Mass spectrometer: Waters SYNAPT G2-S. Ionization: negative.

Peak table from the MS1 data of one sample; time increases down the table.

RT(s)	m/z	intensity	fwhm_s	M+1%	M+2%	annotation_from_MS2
136	252.087	7.2e3	17	-	-
136	289.002	7.1e3	17	-	-
136	272.023	5.4e3	17	-	-
136	259.119	4.0e3	17	-	-
136	209.045	2.7e3	25	-	-
139	245.013	3.2e5	17	8	-
139	218.997	3.1e5	20	-	-	C7H7O6S-
139	371.098	3.0e5	17	14	-
139	275.023	2.3e5	17	-	-
139	383.098	3.3e4	17	18	-
139	242.997	2.9e4	24	-	-
139	393.080	2.1e4	17	-	-
139	270.992	1.5e4	24	-	-
139	359.134	1.5e4	41	18	-
139	377.145	1.4e4	17	15	-
139	165.056	1.1e4	17	-	-
139	195.067	8.5e3	17	-	-
139	401.107	8.0e3	17	-	-
139	161.025	6.7e3	17	-	-
139	135.045	6.4e3	32	-	-
139	399.128	3.0e3	20	-	-
139	315.017	2.0e3	29	-	-
144	212.002	2.2e6	12	7	-	Indoxyl sulfate, C8H7NO4S [M-H]-
144	178.051	1.6e6	12	-	-	C9H8NO3-
144	145.062	5.8e5	12	-	-
144	399.165	5.2e4	20	19	-
144	289.038	3.5e4	20	-	-
144	132.045	2.3e4	24	-	-
144	167.037	1.4e4	16	-	-
144	210.077	1.4e4	16	-	-
144	128.035	1.3e4	20	-	-
144	383.044	1.0e4	16	15	-
144	246.991	6.0e3	24	-	-
144	248.095	5.1e3	29	-	-
144	403.160	4.6e3	54	-	-
144	206.082	4.3e3	46	-	-
144	355.102	3.9e3	20	-	-
144	322.094	3.6e3	32	-	-
144	306.101	2.5e3	20	-	-
144	361.113	2.5e3	25	-	-
148	287.022	1.7e6	12	10	-
148	207.066	8.9e4	25	-	-	C11H11O4-
148	241.119	8.2e4	17	10	-
148	401.180	2.6e4	17	20	-
148	373.113	2.1e4	20	-	-
148	295.129	1.3e4	36	-	-
148	395.095	5.8e3	12	-	-
148	357.118	4.9e3	37	-	-
148	443.191	3.4e3	32	30	-
148	335.134	3.1e3	24	-	-
148	220.062	2.4e3	37	-	-
148	197.082	2.2e3	17	-	-
151	230.012	8.1e4	15	-	-
151	261.043	3.7e4	24	-	-
151	250.071	2.9e4	17	-	-
151	367.103	2.8e4	20	-	-
151	371.133	2.2e4	15	-	-
151	393.048	1.8e4	12	-	-
151	415.031	1.2e4	20	-	-
151	150.056	1.1e4	17	-	-
151	107.050	8.3e3	32	-	-
151	169.014	6.1e3	20	-	-
151	369.117	4.4e3	20	-	-
151	191.056	2.3e3	20	-	-
151	131.036	1.9e3	25	-	-
156	259.028	6.1e4	20	-	-	C10H11O6S-
156	271.028	4.7e4	25	-	-
156	257.012	1.9e4	13	-	-
156	193.035	1.0e4	17	-	-
156	194.046	1.0e4	20	-	-
156	177.056	6.3e3	20	-	-
156	179.071	4.2e3	20	-	-
156	425.107	3.6e3	25	-	-
156	411.091	2.2e3	20	-	-
160	201.113	5.6e4	17	-	-	C10H17O4-
160	343.139	2.5e4	17	-	-	C16H23O8-
160	379.103	2.3e4	17	-	-
160	242.013	1.6e4	17	-	-
160	130.087	1.0e4	20	-	-
160	199.097	7.7e3	22	-	-
160	455.153	7.1e3	13	-	-
160	341.123	4.8e3	20	-	-
160	225.113	4.8e3	17	-	-
160	347.170	4.6e3	20	-	-
160	273.043	4.5e3	29	-	-
160	239.091	4.4e3	17	-	-
160	215.092	4.1e3	45	-	-
160	149.061	2.7e3	17	-	-
160	237.075	2.7e3	17	-	-
160	347.133	2.6e3	29	-	-
160	205.051	2.0e3	29	-	-
160	405.211	2.0e3	29	-	-
160	411.128	1.8e3	17	-	-
165	203.002	3.9e5	22	-	-	C7H7O5S-
165	345.155	1.8e5	17	14	-
165	350.088	7.0e4	17	17	-
165	123.045	3.8e4	13	-	-	C7H7O2-
165	413.143	1.0e4	12	-	-
165	415.160	8.3e3	17	27	-
165	418.074	8.3e3	12	-	-
165	469.133	6.7e3	29	-	-
165	447.222	5.6e3	29	31	-
165	192.067	5.4e3	17	-	-
165	349.149	4.5e3	25	-	-
165	372.069	4.1e3	12	-	-
165	421.170	2.7e3	45	-	-
165	331.101	2.0e3	37	-	-
168	264.087	2.7e4	33	-	-
168	329.032	8.1e3	28	-	-
168	363.128	6.6e3	17	-	-
168	243.123	4.1e3	24	-	-
168	385.111	3.0e3	20	-	-
168	431.191	1.8e3	25	-	-
173	187.007	5.7e6	12	9	5	C7H7O4S-
173	107.050	4.5e5	12	-	-
173	427.196	2.8e4	12	26	-
173	245.049	8.8e3	29	-	-
173	489.211	6.5e3	24	-	-
176	495.222	5.6e4	15	-	-
176	273.007	5.0e4	12	-	-	C10H9O7S-
176	193.050	1.2e4	12	-	-
176	217.017	5.2e3	28	-	-
176	225.076	3.2e3	20	-	-
180	203.002	9.9e4	12	-	-	C7H7O5S-
180	195.066	2.7e4	25	-	-
180	123.045	1.2e4	12	-	-
180	218.997	5.6e3	20	-	-
180	557.059	2.9e3	12	-	-
185	165.055	5.8e4	17	-	-	C9H9O3-
185	255.134	4.5e4	25	-	-
185	375.128	1.8e4	21	17	-
185	401.141	1.6e4	13	-	-
185	145.062	1.5e4	20	-	-
185	447.221	9.5e3	17	-	-
185	429.211	7.3e3	37	23	-
185	383.097	7.2e3	25	-	-
185	397.111	5.6e3	25	-	-
185	343.139	5.2e3	17	-	-
185	403.195	4.8e3	17	-	-
185	233.012	4.3e3	28	-	-
185	368.079	3.4e3	20	-	-
185	560.182	2.0e3	25	-	-
185	405.175	1.8e3	17	-	-
188	283.027	3.3e4	20	-	-
188	185.081	3.0e4	17	-	-	C9H13O4-
188	459.149	2.3e4	24	-	-
188	207.063	1.6e4	17	-	-
188	401.180	1.2e4	17	21	-
188	203.071	6.1e3	17	-	-
188	481.131	5.9e3	33	27	-
188	431.227	3.6e3	28	-	-
188	439.123	2.9e3	57	-	-
188	275.053	2.9e3	21	-	-
188	403.160	2.8e3	45	-	-
188	171.103	2.6e3	17	-	-
188	181.051	2.6e3	33	-	-
188	527.247	2.1e3	24	-	-
188	429.136	1.8e3	45	-	-
193	497.237	4.4e4	21	-	-
193	212.002	1.1e4	17	-	-	C8H6NO4S-
193	239.090	5.9e3	21	-	-
193	219.123	4.4e3	17	-	-
193	437.106	3.6e3	25	-	-
193	178.051	3.4e3	40	-	-
193	299.161	3.3e3	37	-	-
193	301.165	3.3e3	17	-	-
193	397.149	3.0e3	28	-	-
193	199.097	2.2e3	25	-	-
193	285.007	1.8e3	24	-	-
193	349.149	1.8e3	17	-	-
197	273.043	5.1e3	15	-	-
197	389.142	4.6e3	24	-	-
197	393.117	3.4e3	20	-	-
197	381.116	2.5e3	17	-	-
197	405.119	2.1e3	40	-	-
197	297.044	1.9e3	37	-	-
201	525.232	2.8e4	24	-	-
201	439.159	1.9e4	15	22	-
201	363.165	1.1e4	20	16	-
201	163.040	1.0e4	24	-	-
201	267.134	9.6e3	12	16	-
201	341.124	3.8e3	17	-	-
201	441.174	3.6e3	15	12	-
201	495.222	3.1e3	15	-	-
201	259.028	2.6e3	32	-	-
201	211.061	2.5e3	20	-	-
201	201.113	2.1e3	20	-	-
201	461.141	1.9e3	20	-	-
201	285.133	1.7e3	15	-	-
205	357.118	3.1e3	17	-	-
205	447.222	3.1e3	17	-	-
205	275.023	2.5e3	17	-	-
205	339.071	2.2e3	15	-	-
208	245.048	4.5e4	20	-	-	C10H13O5S-
208	449.201	2.3e4	15	-	-
208	459.149	8.1e3	25	-	-
208	453.175	7.9e3	15	-	-
208	471.184	5.8e3	12	-	-
208	407.191	3.3e3	20	-	-
208	447.187	2.6e3	20	-	-
